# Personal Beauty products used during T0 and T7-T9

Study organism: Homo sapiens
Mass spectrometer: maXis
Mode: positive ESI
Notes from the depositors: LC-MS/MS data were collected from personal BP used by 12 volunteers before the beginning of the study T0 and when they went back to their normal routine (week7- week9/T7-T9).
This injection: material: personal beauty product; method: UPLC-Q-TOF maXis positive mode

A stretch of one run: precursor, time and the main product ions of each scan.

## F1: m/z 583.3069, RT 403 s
<mz_array>141.084 194.096 234.056 253.182 278.921 290.165 299.113 299.150 300.108 307.189 308.191 309.204 323.120 325.173 373.141 422.324 435.237 466.092</mz_array>
<intensity_array>8 7 8 7 7 7 100 10 10 9 9 18 7 12 9 7 8 7</intensity_array>

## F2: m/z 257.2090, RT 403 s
<mz_array>95.085 109.099 169.159 170.164 170.997 179.143 187.107 197.154 198.156 215.167 224.156 228.172 229.194 235.143 239.149 239.179 242.169 247.155</mz_array>
<intensity_array>11 11 81 18 11 11 10 100 15 29 13 10 10 12 12 13 17 11</intensity_array>

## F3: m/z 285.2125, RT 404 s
<mz_array>95.084 161.132 163.147 193.158 205.159 209.189 221.152 223.171 225.128 237.189 240.148 241.177 253.181 254.189 255.146 255.194 269.188 273.205</mz_array>
<intensity_array>24 29 54 34 46 100 24 43 33 56 39 73 60 27 45 69 36 78</intensity_array>

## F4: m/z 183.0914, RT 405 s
<mz_array>86.953 109.098 116.977 130.970 133.055 138.137 141.957 145.988 149.137 153.124 156.138 159.966 160.073 163.072 169.085 172.088 179.036 181.093</mz_array>
<intensity_array>64 63 49 82 62 62 53 57 40 92 43 50 100 61 59 67 50 62</intensity_array>

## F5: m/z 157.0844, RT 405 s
<mz_array>98.107 115.962 116.044 140.012 150.839 157.083</mz_array>
<intensity_array>12 8 13 7 8 100</intensity_array>

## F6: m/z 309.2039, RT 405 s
<mz_array>107.939 111.040 135.044 152.094 174.984 190.114 196.006 204.115 245.055 249.148 250.060 253.159 277.156 277.280 284.688 306.786 307.187 309.204</mz_array>
<intensity_array>1 1 2 1 1 1 1 1 1 2 1 1 1 1 1 1 12 100</intensity_array>

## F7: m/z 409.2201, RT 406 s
<mz_array>89.060 147.115 175.074 229.197 266.096 271.077 273.088 283.193 292.132 297.159 302.681 303.099 343.151 359.222 361.180 363.174 389.197 409.220</mz_array>
<intensity_array>13 11 10 23 12 13 12 12 12 12 10 19 14 11 12 11 11 100</intensity_array>

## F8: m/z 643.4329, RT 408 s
<mz_array>158.979 233.150 251.136 263.054 307.190 327.232 328.234 328.272 333.065 333.163 340.196 361.180 361.233 419.216 435.162 475.169 566.152 623.590</mz_array>
<intensity_array>10 9 9 9 9 100 16 10 9 8 14 11 9 9 9 9 9 9</intensity_array>

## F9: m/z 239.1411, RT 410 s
<mz_array>93.071 107.083 109.101 123.119 130.062 139.115 144.078 145.101 158.090 163.078 179.073 195.138 200.203 215.179 216.871 221.145 221.186 239.141</mz_array>
<intensity_array>16 15 17 35 17 16 17 19 15 16 16 19 20 15 13 14 16 100</intensity_array>

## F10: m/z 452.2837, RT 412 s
<mz_array>153.132 166.053 173.134 175.063 201.092 209.155 210.153 217.161 227.163 236.130 239.140 245.145 257.152 344.204 344.708 353.216 353.713 355.370</mz_array>
<intensity_array>20 59 29 22 100 36 29 26 63 22 76 29 28 28 52 54 34 24</intensity_array>

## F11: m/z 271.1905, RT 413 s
<mz_array>131.104 138.913 152.126 156.065 160.121 163.146 178.085 181.197 187.979 191.190 207.142 222.125 225.131 229.185 230.197 254.204 255.181 271.192</mz_array>
<intensity_array>10 9 10 9 9 16 10 9 9 11 9 9 9 9 11 9 13 100</intensity_array>

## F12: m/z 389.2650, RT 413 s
<mz_array>149.031 151.149 157.085 223.119 237.174 263.150 264.313 269.111 275.192 278.101 283.145 315.172 330.256 349.722 370.155 387.164 387.297 389.269</mz_array>
<intensity_array>10 9 23 9 8 9 8 10 9 9 9 9 8 11 9 8 8 100</intensity_array>

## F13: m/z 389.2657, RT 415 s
<mz_array>93.075 112.010 135.042 157.086 159.092 182.065 192.079 237.128 255.143 284.173 303.117 303.157 338.705 366.253 369.203 375.845 387.168 389.266</mz_array>
<intensity_array>7 7 7 14 6 7 7 7 14 7 7 8 7 7 6 8 6 100</intensity_array>

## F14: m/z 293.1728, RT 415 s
<mz_array>115.039 134.052 139.009 148.088 157.051 173.028 201.090 202.092 203.092 206.068 213.080 217.187 235.205 251.193 253.138 263.200 284.167 293.174</mz_array>
<intensity_array>14 7 8 11 43 8 9 9 24 8 12 8 8 8 9 58 14 100</intensity_array>

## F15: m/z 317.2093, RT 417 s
<mz_array>111.114 151.147 152.028 223.276 224.106 233.108 243.108 249.146 273.164 278.125 280.158 284.165 286.179 287.148 295.120 304.201 306.674 317.209</mz_array>
<intensity_array>5 5 5 6 5 7 5 5 7 6 5 11 6 5 5 6 5 100</intensity_array>

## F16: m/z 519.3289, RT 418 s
<mz_array>144.078 233.080 249.149 253.096 291.154 293.172 293.205 293.249 294.174 300.113 314.199 355.258 360.247 404.247 419.184 469.734 478.360 516.367</mz_array>
<intensity_array>5 6 14 6 6 100 7 5 10 6 7 5 5 5 5 5 5 5</intensity_array>

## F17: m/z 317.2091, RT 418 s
<mz_array>118.068 155.061 194.983 204.041 230.124 236.141 237.226 245.033 254.155 267.189 274.197 276.800 297.148 301.147 307.253 315.144 315.186 317.208</mz_array>
<intensity_array>7 8 8 7 18 11 8 8 10 11 7 8 7 9 7 7 7 100</intensity_array>

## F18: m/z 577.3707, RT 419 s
<mz_array>165.975 201.087 206.008 254.151 274.089 293.171 294.092 299.111 299.187 300.114 307.191 307.217 309.208 357.697 362.201 363.205 472.284 543.281</mz_array>
<intensity_array>51 44 51 48 46 42 44 55 46 66 100 43 55 41 74 45 50 45</intensity_array>

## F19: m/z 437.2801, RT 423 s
<mz_array>117.069 130.059 147.117 157.085 167.104 195.027 221.196 234.129 235.130 277.154 279.107 287.115 290.193 313.709 380.194 402.215 414.791 433.187</mz_array>
<intensity_array>29 18 38 18 17 17 20 49 18 14 16 16 100 14 14 16 16 15</intensity_array>

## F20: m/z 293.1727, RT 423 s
<mz_array>75.002 95.047 115.036 157.049 158.050 165.085 165.137 193.198 203.092 211.118 217.194 221.189 231.091 263.202 265.157 277.126 280.134 293.172</mz_array>
<intensity_array>20 25 31 100 31 23 23 55 43 20 36 92 21 38 22 83 20 75</intensity_array>

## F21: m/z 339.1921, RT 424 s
<mz_array>85.065 101.059 135.039 173.096 173.138 191.069 202.907 203.031 204.035 231.130 259.103 293.154 298.201 299.117 307.215 337.128 337.202 339.194</mz_array>
<intensity_array>7 7 8 8 7 7 11 13 15 10 8 11 9 22 6 9 7 100</intensity_array>

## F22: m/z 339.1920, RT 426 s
<mz_array>113.132 114.094 147.090 151.042 169.065 203.036 221.151 237.223 243.210 251.095 293.169 297.165 299.111 337.104 337.207</mz_array>
<intensity_array>51 64 38 42 39 75 29 50 40 40 41 36 60 100 37</intensity_array>

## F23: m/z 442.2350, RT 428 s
<mz_array>83.022 129.066 149.137 153.052 157.085 175.058 193.086 249.146 273.141 282.030 299.177 307.221 312.171 349.176 356.221 394.217 397.144 442.237</mz_array>
<intensity_array>47 81 57 86 92 43 39 41 41 50 36 100 68 43 38 37 45 91</intensity_array>

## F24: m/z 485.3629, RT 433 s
<mz_array>135.116 136.121 139.074 149.131 150.137 153.127 161.135 177.129 178.131 189.128 190.129 195.138 209.154 209.188 210.158 227.165 228.170 237.095</mz_array>
<intensity_array>30 9 7 19 7 27 7 16 5 60 12 10 62 8 13 100 22 5</intensity_array>

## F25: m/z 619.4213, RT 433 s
<mz_array>131.045 199.020 226.927 248.913 250.082 258.204 259.163 266.304 289.170 293.959 321.202 321.232 322.216 337.109 347.703 355.092 358.212 581.399</mz_array>
<intensity_array>43 41 48 42 40 52 38 40 48 43 100 49 49 39 47 39 54 50</intensity_array>

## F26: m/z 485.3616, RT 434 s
<mz_array>96.858 107.089 135.039 135.117 149.131 150.137 151.109 153.127 161.130 177.130 189.127 190.131 195.134 209.154 227.164 228.166 259.207 436.959</mz_array>
<intensity_array>5 5 6 24 24 5 8 31 8 14 38 11 6 46 100 18 6 5</intensity_array>

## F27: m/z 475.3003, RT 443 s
<mz_array>137.133 155.105 165.059 217.163 231.039 237.218 238.219 240.199 249.145 250.154 251.170 259.195 327.275 346.699 358.163 364.242 473.329 475.302</mz_array>
<intensity_array>8 8 8 8 8 10 8 9 100 18 9 8 8 10 11 9 9 13</intensity_array>

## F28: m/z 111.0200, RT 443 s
<mz_array>92.946 93.073</mz_array>
<intensity_array>100 54</intensity_array>

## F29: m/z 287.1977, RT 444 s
<mz_array>117.039 131.084 184.010 191.135 210.195 219.192 227.184 245.161 249.149 254.185 255.143 255.199 268.078 271.193 272.197 277.164 285.198 287.200</mz_array>
<intensity_array>5 4 4 6 4 4 5 5 5 5 6 7 5 16 8 5 4 100</intensity_array>

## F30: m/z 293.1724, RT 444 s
<mz_array>98.026 133.051 135.067 139.000 151.057 157.049 157.080 161.059 162.064 179.071 203.092 209.058 242.076 250.155 251.161 277.129 280.121 293.174</mz_array>
<intensity_array>16 17 20 15 12 100 17 31 17 32 62 14 13 13 18 52 16 35</intensity_array>
